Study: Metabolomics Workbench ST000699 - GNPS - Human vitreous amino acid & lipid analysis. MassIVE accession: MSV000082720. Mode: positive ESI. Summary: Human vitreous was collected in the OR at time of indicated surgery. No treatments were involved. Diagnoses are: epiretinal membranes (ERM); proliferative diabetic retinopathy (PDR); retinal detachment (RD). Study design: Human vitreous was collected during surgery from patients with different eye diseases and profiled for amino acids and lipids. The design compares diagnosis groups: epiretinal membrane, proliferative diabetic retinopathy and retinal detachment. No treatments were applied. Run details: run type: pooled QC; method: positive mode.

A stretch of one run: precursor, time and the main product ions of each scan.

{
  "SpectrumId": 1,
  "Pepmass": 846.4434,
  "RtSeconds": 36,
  "m_z": [119.0862,135.0810,281.1386,415.2103,432.2368,846.4390],
  "y": [13,5,11,100,41,15]
}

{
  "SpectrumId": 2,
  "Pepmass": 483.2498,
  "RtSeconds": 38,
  "m_z": [69.0472,119.0863,135.0811,147.0631,239.2261,281.1445,295.1180,412.3195,415.2097,423.2264,448.3533,483.2482],
  "y": [41,25,2,2,2,2,5,4,39,5,4,100]
}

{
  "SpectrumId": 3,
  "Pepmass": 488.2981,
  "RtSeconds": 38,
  "m_z": [74.0982,127.1115,299.2188,327.2523,355.2864,383.3209,415.2083,488.3015],
  "y": [13,9,6,100,5,3,8,51]
}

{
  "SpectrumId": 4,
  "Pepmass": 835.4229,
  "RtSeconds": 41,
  "m_z": [421.2198,437.1951,453.1685,835.4249],
  "y": [100,4,11,40]
}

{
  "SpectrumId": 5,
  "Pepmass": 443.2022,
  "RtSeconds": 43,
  "m_z": [119.0860,133.0632,222.7967,222.9010,227.1786,249.8195,250.0627,322.9959,328.2885,339.0177,344.9868,360.9616,407.3143,426.3124],
  "y": [100,8,8,10,16,11,11,22,6,6,13,17,14,11]
}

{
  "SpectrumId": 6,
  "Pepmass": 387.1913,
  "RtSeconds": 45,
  "m_z": [83.0496,175.0159,227.0485,231.0783,275.0707,313.1180,314.1242,331.1313,370.1854,387.1927],
  "y": [5,36,4,6,8,6,17,100,22,77]
}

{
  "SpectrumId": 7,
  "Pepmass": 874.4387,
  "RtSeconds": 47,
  "m_z": [119.0863,415.2106,432.2388,437.1926,443.2045,443.2363,459.1784,459.2410,459.3148,460.1776,460.2329,460.2644,460.3532,874.4330],
  "y": [12,57,16,25,100,9,4,6,6,5,75,56,5,23]
}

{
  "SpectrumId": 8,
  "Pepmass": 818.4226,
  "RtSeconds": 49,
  "m_z": [119.0857,331.1314,387.1930,404.2201,415.2115,432.2390,818.4210],
  "y": [6,12,100,26,42,12,20]
}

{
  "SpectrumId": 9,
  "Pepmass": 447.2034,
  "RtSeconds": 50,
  "m_z": [119.0858,120.0919,133.1001,134.1038,147.0667,149.0928,165.0316,297.1292,353.1827,391.1539,412.1682,416.2155,430.2312,447.2056],
  "y": [16,8,4,3,5,5,9,9,19,6,5,9,55,100]
}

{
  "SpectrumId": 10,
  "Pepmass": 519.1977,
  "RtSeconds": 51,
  "m_z": [119.0848,415.2132,416.2121,437.1924,459.1747,502.2897,519.1957],
  "y": [3,7,10,100,27,8,23]
}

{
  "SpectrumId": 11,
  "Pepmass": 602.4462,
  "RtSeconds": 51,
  "m_z": [89.0654,117.0922,133.0856,171.1733,259.2237,391.0479,437.2135,438.1997,459.2745,542.1887,584.2963,585.1557,585.4159,602.4449],
  "y": [6,2,6,2,4,3,5,6,13,3,2,9,19,100]
}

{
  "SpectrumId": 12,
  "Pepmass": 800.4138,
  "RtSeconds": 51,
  "m_z": [119.0866,281.1392,313.1220,369.1808,386.2099,415.2123,432.2380,800.4149],
  "y": [11,6,12,63,23,100,25,16]
}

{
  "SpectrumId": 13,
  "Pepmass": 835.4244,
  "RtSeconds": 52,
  "m_z": [287.1466,419.1792,420.2205,421.2171,437.1930,439.2293,835.4161],
  "y": [4,3,4,100,54,4,49]
}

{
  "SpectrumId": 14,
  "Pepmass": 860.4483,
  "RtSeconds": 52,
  "m_z": [119.0865,133.1004,281.1335,415.2104,429.2277,432.2386,446.2517,446.3143,454.1677,456.1690,798.1610,798.1946,800.1692,860.4398],
  "y": [6,4,4,27,100,4,63,5,7,7,5,3,5,16]
}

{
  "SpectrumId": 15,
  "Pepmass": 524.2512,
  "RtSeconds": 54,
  "m_z": [331.1311,377.0928,387.1942,395.1027,433.1555,451.1653,507.2282,524.2571],
  "y": [13,6,9,21,8,100,6,11]
}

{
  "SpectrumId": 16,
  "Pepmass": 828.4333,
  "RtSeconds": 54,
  "m_z": [119.0858,263.1292,397.2001,414.2294,415.2122,432.2404,828.4280],
  "y": [14,15,100,92,18,10,20]
}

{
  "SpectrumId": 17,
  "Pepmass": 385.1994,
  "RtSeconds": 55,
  "m_z": [105.0688,133.0651,235.1336,251.1253,325.1632,385.2036],
  "y": [4,100,8,43,9,10]
}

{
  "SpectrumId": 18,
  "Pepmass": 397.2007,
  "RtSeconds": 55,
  "m_z": [107.0879,119.0854,133.0657,135.0802,157.1003,159.1187,207.1023,247.1346,256.9677,263.1259,337.2193,338.9666,379.2655,397.1984],
  "y": [6,100,12,12,5,4,12,7,5,13,4,7,3,75]
}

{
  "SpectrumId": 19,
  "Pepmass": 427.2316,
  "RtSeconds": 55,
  "m_z": [59.0630,59.0740,89.0591,119.0834,119.0911,272.2388,293.1391,391.3132,410.3169,410.3323,427.2322],
  "y": [35,6,5,2,3,1,3,5,10,4,100]
}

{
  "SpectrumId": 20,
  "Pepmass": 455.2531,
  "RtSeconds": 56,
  "m_z": [59.0633,292.9464,353.2041,455.2495],
  "y": [40,1,2,100]
}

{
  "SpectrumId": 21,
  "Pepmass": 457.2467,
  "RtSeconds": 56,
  "m_z": [59.0637,119.0881,133.0999,161.1324,180.9801,198.9898,311.1176,337.2033,355.2147,397.1214,397.2239,423.2401,440.2693,457.2534],
  "y": [29,3,2,8,4,4,3,6,2,4,2,4,9,100]
}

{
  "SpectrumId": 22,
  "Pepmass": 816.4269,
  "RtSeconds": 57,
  "m_z": [119.0870,251.1285,261.1129,263.1319,281.1373,385.2050,397.1983,402.2252,415.2145,432.2380,439.2502,457.2603,474.2863,816.4243],
  "y": [20,50,18,14,11,47,13,24,100,42,38,15,52,34]
}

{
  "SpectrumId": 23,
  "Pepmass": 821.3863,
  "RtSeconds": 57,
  "m_z": [407.1300,407.1823,423.1568,437.1929,453.1684,479.2424,821.3860],
  "y": [5,81,8,100,22,17,46]
}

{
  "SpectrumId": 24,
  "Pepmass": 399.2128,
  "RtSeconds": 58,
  "m_z": [83.0499,119.0862,175.0168,227.0471,235.1467,256.9628,283.1092,287.0681,299.1625,338.9702,339.2229,343.1309],
  "y": [5,18,3,8,3,9,4,25,3,17,4,100]
}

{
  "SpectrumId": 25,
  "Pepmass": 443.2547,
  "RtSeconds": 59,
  "m_z": [59.0631,119.0855,147.1155,322.9896,338.9409,338.9954,357.0245,360.9625,389.3426,407.3542,408.2502,425.3720,443.2534],
  "y": [50,2,2,2,2,4,3,2,11,3,3,4,100]
}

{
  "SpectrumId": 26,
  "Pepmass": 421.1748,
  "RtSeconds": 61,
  "m_z": [198.9622,256.9626,256.9942,275.0087,287.1300,296.9432,301.0015,316.9243,338.9533,338.9655,356.9809,361.0389,361.2092,421.1744],
  "y": [3,10,3,2,4,2,6,2,4,17,3,2,3,100]
}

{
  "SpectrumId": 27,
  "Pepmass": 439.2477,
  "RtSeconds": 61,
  "m_z": [57.0714,97.0751,111.0434,117.0684,119.0852,133.0655,135.0775,171.0983,214.9526,256.9648,261.1109,421.3291,421.3523,439.2413],
  "y": [4,4,7,8,100,20,6,4,6,5,50,6,6,82]
}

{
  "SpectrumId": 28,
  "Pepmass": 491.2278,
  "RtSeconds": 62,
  "m_z": [59.0613,85.0298,104.1106,136.0874,328.2509,340.1798,409.1826,431.1411,431.2225,432.2197,432.2359,455.3797,473.3716,491.2293],
  "y": [19,3,4,1,2,7,7,7,13,32,9,9,8,100]
}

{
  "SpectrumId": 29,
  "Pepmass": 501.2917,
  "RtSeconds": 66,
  "m_z": [59.0618,157.0857,200.1231,274.2710,297.1272,343.2217,360.2644,419.1849,419.2068,440.9675,441.2313,442.2532,483.2744,501.2882],
  "y": [31,2,5,4,5,5,6,28,7,4,14,6,4,100]
}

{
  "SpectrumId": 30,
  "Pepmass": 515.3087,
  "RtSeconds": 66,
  "m_z": [59.0613,119.0835,119.0923,120.0882,416.2175,437.2367,498.2583,515.3134],
  "y": [14,1,1,1,3,2,4,100]
}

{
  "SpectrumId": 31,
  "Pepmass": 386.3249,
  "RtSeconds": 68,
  "m_z": [119.0848,133.0667,159.0810,173.1318,187.1519,201.1252,215.1418,219.1387,257.0528,313.1200,327.0745,333.2838,369.1907,386.3262],
  "y": [13,8,23,27,7,24,30,32,9,100,7,15,45,37]
}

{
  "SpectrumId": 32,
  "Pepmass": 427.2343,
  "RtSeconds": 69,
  "m_z": [59.0642,88.1243,119.0912,344.9863,345.1404,427.2328],
  "y": [31,3,6,7,4,100]
}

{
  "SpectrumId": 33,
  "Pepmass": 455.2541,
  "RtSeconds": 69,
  "m_z": [59.0632,455.2494],
  "y": [100,82]
}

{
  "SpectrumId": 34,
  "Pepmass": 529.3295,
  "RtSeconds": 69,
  "m_z": [59.0630,134.0934,184.0700,338.9231,371.2285,372.2204,458.3695,473.1474,476.3775,494.3897,512.3755,512.3986,516.2965,529.3335],
  "y": [18,4,5,3,4,3,6,14,14,11,8,6,3,100]
}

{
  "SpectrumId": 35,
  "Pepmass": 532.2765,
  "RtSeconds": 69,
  "m_z": [104.1058,121.0655,165.0948,177.1083,233.1878,277.2158,399.2619,403.2304,473.1990,473.2174,497.3437,515.2900,515.3555,532.2800],
  "y": [5,4,4,4,9,8,3,10,11,8,11,6,38,100]
}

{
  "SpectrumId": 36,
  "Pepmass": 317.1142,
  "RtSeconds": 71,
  "m_z": [98.9775,110.1048,123.0785,124.1207,176.1602,196.9233,197.0857,256.9652,264.2392,264.2512,274.9749,282.2489,300.2588,317.1140],
  "y": [13,3,3,6,4,6,6,88,16,7,18,41,42,100]
}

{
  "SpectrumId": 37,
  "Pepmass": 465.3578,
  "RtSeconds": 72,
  "m_z": [69.0468,133.0659,159.1163,187.1103,337.1844,397.2001,401.3329,404.9792,405.1671,405.2107,411.3220,429.3429,447.3355,465.3553],
  "y": [4,12,7,3,4,4,4,12,100,8,6,12,5,40]
}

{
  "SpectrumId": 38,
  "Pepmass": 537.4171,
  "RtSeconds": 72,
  "m_z": [277.2233,317.1778,337.0345,393.0846,394.0933,406.3052,484.3791,501.3927,502.4111,519.3999,519.4178,520.1299,520.2365,520.3979],
  "y": [18,13,32,22,53,18,36,67,78,57,16,17,100,56]
}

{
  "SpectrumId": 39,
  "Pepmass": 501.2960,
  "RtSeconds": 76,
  "m_z": [59.0629,184.0720,419.1812,442.2282,471.2346,484.3688,499.6879,501.2940],
  "y": [39,2,2,2,2,2,2,100]
}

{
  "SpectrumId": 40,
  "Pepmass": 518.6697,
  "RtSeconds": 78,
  "m_z": [104.1097,184.0733,327.2526,328.2558,329.2563,355.2857,356.2900,357.2920,457.2352,459.2438,469.2622,473.1957,483.3302,516.3155],
  "y": [16,32,24,48,34,25,69,100,13,17,11,21,20,11]
}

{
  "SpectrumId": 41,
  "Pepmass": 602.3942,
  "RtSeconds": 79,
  "m_z": [104.1076,184.0726,526.3284,544.3397,602.3930],
  "y": [3,11,8,100,8]
}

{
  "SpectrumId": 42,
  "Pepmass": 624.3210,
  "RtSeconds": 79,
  "m_z": [104.1091,262.0836,461.1987,483.2456,503.1870,521.1965,542.3198,564.2385,564.3076,624.3179],
  "y": [4,4,28,40,30,11,100,10,12,97]
}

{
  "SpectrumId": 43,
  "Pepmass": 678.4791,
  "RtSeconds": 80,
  "m_z": [133.0846,177.1115,221.1384,247.2044,291.2298,455.1831,499.2085,502.2621,558.2874,618.3092,619.3218,661.4545,678.4768],
  "y": [2,1,1,2,4,2,2,2,6,38,1,13,100]
}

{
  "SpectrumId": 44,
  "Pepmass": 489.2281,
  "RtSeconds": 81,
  "m_z": [57.0716,59.0636,119.0844,120.0906,127.1103,135.0800,327.2518,328.2573,356.2825,415.2112,416.2134,429.0512,472.2791,489.2287],
  "y": [6,54,16,10,12,9,48,100,9,7,25,8,22,91]
}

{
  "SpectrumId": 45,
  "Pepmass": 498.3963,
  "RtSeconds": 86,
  "m_z": [86.0975,124.9998,184.0732,185.0761,186.0777,327.2011,480.3364,481.3723],
  "y": [3,5,100,50,37,4,10,5]
}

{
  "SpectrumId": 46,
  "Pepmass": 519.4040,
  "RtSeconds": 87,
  "m_z": [146.9814,147.9852,313.2740,314.2775,459.2488,460.2516],
  "y": [27,3,11,35,16,100]
}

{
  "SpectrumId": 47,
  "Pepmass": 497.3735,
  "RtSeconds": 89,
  "m_z": [125.0001,184.0739,185.0768,479.3338],
  "y": [5,100,33,14]
}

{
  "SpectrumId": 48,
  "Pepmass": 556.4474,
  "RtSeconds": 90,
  "m_z": [133.0865,184.0734,371.2304,379.2879,391.3578,467.3876,485.3980,497.3481,498.3481,503.4082,521.4193,526.3073,539.4270,556.4412],
  "y": [9,11,25,8,10,9,7,11,49,24,100,8,36,78]
}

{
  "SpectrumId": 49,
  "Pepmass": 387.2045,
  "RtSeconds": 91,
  "m_z": [98.9748,267.1612,285.1740,303.1815,327.0776,327.1853],
  "y": [3,100,48,6,5,43]
}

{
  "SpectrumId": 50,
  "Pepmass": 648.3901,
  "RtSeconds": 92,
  "m_z": [133.0880,184.0728,265.1657,305.2443,482.7395,493.2305,518.3210,533.7873,533.8199,534.2926,547.3632,631.4307,631.4516,648.3867],
  "y": [11,21,5,5,37,5,23,8,8,100,8,15,8,86]
}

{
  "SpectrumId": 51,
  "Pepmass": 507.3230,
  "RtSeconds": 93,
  "m_z": [104.1082,184.0739,313.2750,459.2471,462.2796,478.3274,496.3391,507.3268],
  "y": [13,29,9,52,4,17,100,72]
}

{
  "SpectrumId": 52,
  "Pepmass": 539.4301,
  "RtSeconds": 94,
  "m_z": [205.1566,343.2662,379.2851,391.3558,391.3649,393.3693,467.3896,485.4001,486.4100,503.4072,504.4144,521.4172,522.4194,539.4357],
  "y": [12,5,12,7,13,16,7,10,14,51,34,100,10,25]
}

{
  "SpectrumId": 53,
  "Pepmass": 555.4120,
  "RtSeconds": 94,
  "m_z": [184.0729,479.3340,496.3411,497.3440],
  "y": [13,7,11,100]
}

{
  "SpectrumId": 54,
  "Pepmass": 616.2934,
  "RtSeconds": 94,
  "m_z": [203.0075,262.0836,453.1704,459.2350,459.2539,475.2299,482.7426,513.1856,518.3240,534.2906,556.2544,557.1624,586.3090,616.2880],
  "y": [7,12,9,4,17,5,10,22,45,38,9,23,3,100]
}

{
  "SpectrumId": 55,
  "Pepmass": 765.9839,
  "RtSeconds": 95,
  "m_z": [459.2481,518.3227,765.9894],
  "y": [24,100,23]
}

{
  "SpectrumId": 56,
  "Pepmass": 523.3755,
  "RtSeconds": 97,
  "m_z": [124.9995,184.0729,185.0756,478.3321,505.3487],
  "y": [4,100,27,3,8]
}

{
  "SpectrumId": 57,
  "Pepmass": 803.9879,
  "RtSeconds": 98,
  "m_z": [104.1074,459.2483,496.3374,518.3210,518.3574,534.2941,544.3467,670.2836,688.3093,744.4332,773.9726,803.9791],
  "y": [25,34,11,89,4,6,4,8,5,8,100,61]
}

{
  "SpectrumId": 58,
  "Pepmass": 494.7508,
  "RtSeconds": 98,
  "m_z": [104.1073,117.0120,136.9283,184.0696,229.0049,421.2324,458.3651,477.2181,478.3411],
  "y": [35,5,16,6,38,38,29,100,60]
}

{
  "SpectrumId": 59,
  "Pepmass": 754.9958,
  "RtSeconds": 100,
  "m_z": [104.1080,184.0733,459.2477,478.3325,496.3398,518.3217,754.9926],
  "y": [6,7,20,6,79,100,32]
}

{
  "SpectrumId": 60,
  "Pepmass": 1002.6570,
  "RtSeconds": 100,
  "m_z": [459.2513,496.3394,518.3229,534.2934,536.2860,991.6716,1002.6616],
  "y": [2,11,9,3,1,33,100]
}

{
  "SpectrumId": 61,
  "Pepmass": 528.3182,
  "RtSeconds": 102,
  "m_z": [104.1069,161.0183,184.0713,313.2745,339.2905,387.2901,425.2658,457.1986,469.2897,478.3277,498.7839,504.3459,510.2971,528.3215],
  "y": [10,2,2,2,6,5,3,2,31,5,4,4,3,100]
}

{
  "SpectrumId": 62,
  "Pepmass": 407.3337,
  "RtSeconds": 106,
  "m_z": [89.0565,89.0698,133.0859,149.0227,167.0305,224.0678,239.1514,298.0723,372.2587,407.3287],
  "y": [12,6,15,4,12,33,61,5,18,100]
}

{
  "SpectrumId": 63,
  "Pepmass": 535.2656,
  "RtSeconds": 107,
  "m_z": [59.0626,104.1089,184.0738,277.1739,283.1878,304.2935,327.2880,414.9501,445.2756,457.1925,476.2171,476.2679,504.3373,505.7828],
  "y": [100,26,16,12,13,10,15,63,16,20,16,12,17,21]
}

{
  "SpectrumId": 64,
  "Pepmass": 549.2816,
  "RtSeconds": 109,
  "m_z": [59.0626,86.0974,119.0935,184.0757,185.0769,229.0027,355.2784,383.3147,435.1758,505.3400,531.3524,532.1970,549.2845],
  "y": [15,1,2,7,2,1,2,1,2,2,2,1,100]
}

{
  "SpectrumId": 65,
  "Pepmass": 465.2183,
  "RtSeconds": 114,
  "m_z": [119.0881,131.0848,167.0620,197.0703,220.1243,223.1485,225.0654,235.1481,237.1648,281.1107,299.1137,313.1353,331.1468,465.2174],
  "y": [8,6,5,11,34,9,7,100,23,14,7,9,50,29]
}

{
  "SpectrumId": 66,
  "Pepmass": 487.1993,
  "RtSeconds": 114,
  "m_z": [219.0547,263.1581,353.1278,487.2020],
  "y": [17,1,11,100]
}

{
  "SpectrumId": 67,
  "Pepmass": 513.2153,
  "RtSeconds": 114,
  "m_z": [457.1525,513.2123],
  "y": [100,33]
}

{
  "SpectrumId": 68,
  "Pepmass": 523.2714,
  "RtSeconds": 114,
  "m_z": [59.0626,86.0974,104.1075,105.1117,125.0001,166.0635,184.0725,185.0761,340.2911,446.2829,504.3424,505.3470,521.6734,523.2727],
  "y": [10,4,22,4,5,3,100,21,6,3,3,41,5,22]
}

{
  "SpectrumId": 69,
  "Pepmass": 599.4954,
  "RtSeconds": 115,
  "m_z": [319.1949,337.2057],
  "y": [100,19]
}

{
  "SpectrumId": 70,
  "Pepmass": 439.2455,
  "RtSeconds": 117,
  "m_z": [319.1945,320.1979,337.2034,379.2161,439.2453],
  "y": [100,4,19,17,12]
}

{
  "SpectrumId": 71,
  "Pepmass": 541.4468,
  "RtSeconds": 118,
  "m_z": [163.1107,184.0739,219.1751,299.2576,317.2771,481.1688,482.3571,483.3633,505.4195,506.4357,523.4111,523.4435,524.3387,541.4414],
  "y": [21,31,55,41,21,34,15,100,51,18,16,48,85,33]
}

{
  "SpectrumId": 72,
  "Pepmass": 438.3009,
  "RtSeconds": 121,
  "m_z": [89.0611,133.0850,177.1124,239.1500,266.2842,284.2929,319.1945,320.1934,364.2576,378.2385,420.2829,420.3026,421.3543,438.2989],
  "y": [3,6,5,17,35,16,11,3,4,4,11,3,9,100]
}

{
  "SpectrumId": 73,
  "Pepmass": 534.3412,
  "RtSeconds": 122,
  "m_z": [86.1003,104.1088,119.0835,146.9800,147.9861,329.2960,433.1484,474.2621,475.2681,493.3428,517.2585,517.3756,531.3774,534.3406],
  "y": [2,4,2,3,1,3,2,4,39,2,11,5,2,100]
}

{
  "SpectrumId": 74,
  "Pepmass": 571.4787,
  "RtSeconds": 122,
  "m_z": [89.0609,133.0859,134.0890,177.1123,178.1160,222.1410,283.1729,327.2009,328.2071,371.2267,372.2315,455.1359,512.2876,554.4358],
  "y": [19,34,10,16,7,3,3,3,4,82,100,4,4,26]
}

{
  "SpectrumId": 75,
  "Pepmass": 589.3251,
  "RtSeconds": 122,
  "m_z": [59.0626,337.2344,339.2578,465.1809,472.2882,485.1826,485.2128,526.9847,531.1725,531.2722,589.3247],
  "y": [11,1,1,5,1,1,1,1,1,3,100]
}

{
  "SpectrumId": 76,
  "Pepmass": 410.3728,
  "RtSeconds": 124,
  "m_z": [59.0625,149.0226,151.0764,194.1246,262.1883,294.2096,322.2560,369.2096,374.2965,375.2509,393.2535,393.2837,393.3382,410.3719],
  "y": [50,6,9,4,3,3,3,7,4,9,3,5,5,100]
}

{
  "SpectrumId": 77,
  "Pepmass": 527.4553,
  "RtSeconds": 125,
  "m_z": [89.0605,133.0855,134.0887,177.1116,178.1138,221.1371,239.1498,283.1747,327.2006,328.2046,454.1263,471.1098,510.1878,510.4064],
  "y": [24,37,10,17,5,4,4,5,91,100,12,8,37,33]
}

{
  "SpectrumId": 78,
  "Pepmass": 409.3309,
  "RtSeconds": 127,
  "m_z": [57.0738,71.0864,149.0237,151.0732,163.0779,177.0890,265.1754,279.1925,293.2081,335.2555,373.3210,391.3115,392.2935,409.3325],
  "y": [7,6,18,9,11,16,11,8,12,6,7,7,9,100]
}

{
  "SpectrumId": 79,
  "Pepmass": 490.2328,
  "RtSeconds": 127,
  "m_z": [147.0186,148.0229,175.0140,321.0298,322.0332,377.0893,378.0946,433.1530,434.1584],
  "y": [13,3,3,35,26,49,100,23,92]
}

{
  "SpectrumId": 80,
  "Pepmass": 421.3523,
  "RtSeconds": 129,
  "m_z": [133.0819,177.1158,195.1244,198.9603,239.1478,256.9661,257.0008,259.0068,274.9749,275.0205,300.9913,321.1532,338.9732,421.3484],
  "y": [9,6,7,9,100,10,20,8,8,13,8,8,15,63]
}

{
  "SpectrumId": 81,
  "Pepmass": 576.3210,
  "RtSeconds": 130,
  "m_z": [88.1136,119.0854,133.0647,263.1262,397.2025,433.1536,531.2708,574.4926,576.3228],
  "y": [30,5,1,2,2,1,12,1,100]
}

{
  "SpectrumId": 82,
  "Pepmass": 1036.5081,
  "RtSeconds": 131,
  "m_z": [119.0857,397.2003,411.1789,531.2732,548.3004,1036.5103],
  "y": [4,7,3,100,43,26]
}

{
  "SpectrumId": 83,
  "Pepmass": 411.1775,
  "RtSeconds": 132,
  "m_z": [105.0692,133.0645,310.1745,328.1705,328.1923,351.1972,351.2267,370.1845,411.1807],
  "y": [3,68,59,10,3,12,28,6,100]
}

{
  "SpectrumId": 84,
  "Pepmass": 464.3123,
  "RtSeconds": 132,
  "m_z": [88.1133,281.0529,292.2997,310.3076,319.2074,343.0172,345.2065,390.2804,411.3287,429.3525,431.0826,446.3082,447.3508,464.3143],
  "y": [5,2,30,18,2,2,4,13,3,2,3,11,11,100]
}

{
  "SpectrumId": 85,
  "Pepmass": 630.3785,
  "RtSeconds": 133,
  "m_z": [89.0615,100.1145,119.0858,235.1478,263.1263,279.2332,307.1177,397.2053,411.1840,415.2511,417.2539,496.1741,531.2743,630.3781],
  "y": [2,7,6,1,3,1,2,3,2,2,2,1,19,100]
}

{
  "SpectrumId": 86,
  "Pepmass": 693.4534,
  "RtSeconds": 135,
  "m_z": [377.1972,395.2076,573.4161,591.4265,633.4355,651.4371,693.4543],
  "y": [26,6,95,23,65,11,100]
}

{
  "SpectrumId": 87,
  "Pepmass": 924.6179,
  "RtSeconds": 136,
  "m_z": [195.1230,377.3256,394.3516,531.2732,546.3511,569.2332,864.5964,865.6730,924.6162],
  "y": [31,57,100,6,11,4,3,4,19]
}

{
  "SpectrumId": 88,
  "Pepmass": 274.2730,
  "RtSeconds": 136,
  "m_z": [57.0715,71.0873,81.0720,181.1299,183.1040,197.1651,222.7961,222.9015,227.1792,239.2370,257.2420,257.2696],
  "y": [22,12,26,26,39,27,43,43,72,30,100,15]
}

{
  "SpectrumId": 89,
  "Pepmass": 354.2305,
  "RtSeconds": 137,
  "m_z": [294.3199,295.1936,313.2028,319.2688,354.2280],
  "y": [4,100,37,3,17]
}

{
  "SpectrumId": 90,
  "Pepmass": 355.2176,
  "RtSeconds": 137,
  "m_z": [295.1942,313.2055,355.2198],
  "y": [100,31,9]
}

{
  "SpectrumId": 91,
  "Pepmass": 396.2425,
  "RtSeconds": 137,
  "m_z": [295.1955,313.2043,331.2125,355.2180,373.2301,396.2380],
  "y": [100,41,3,13,4,3]
}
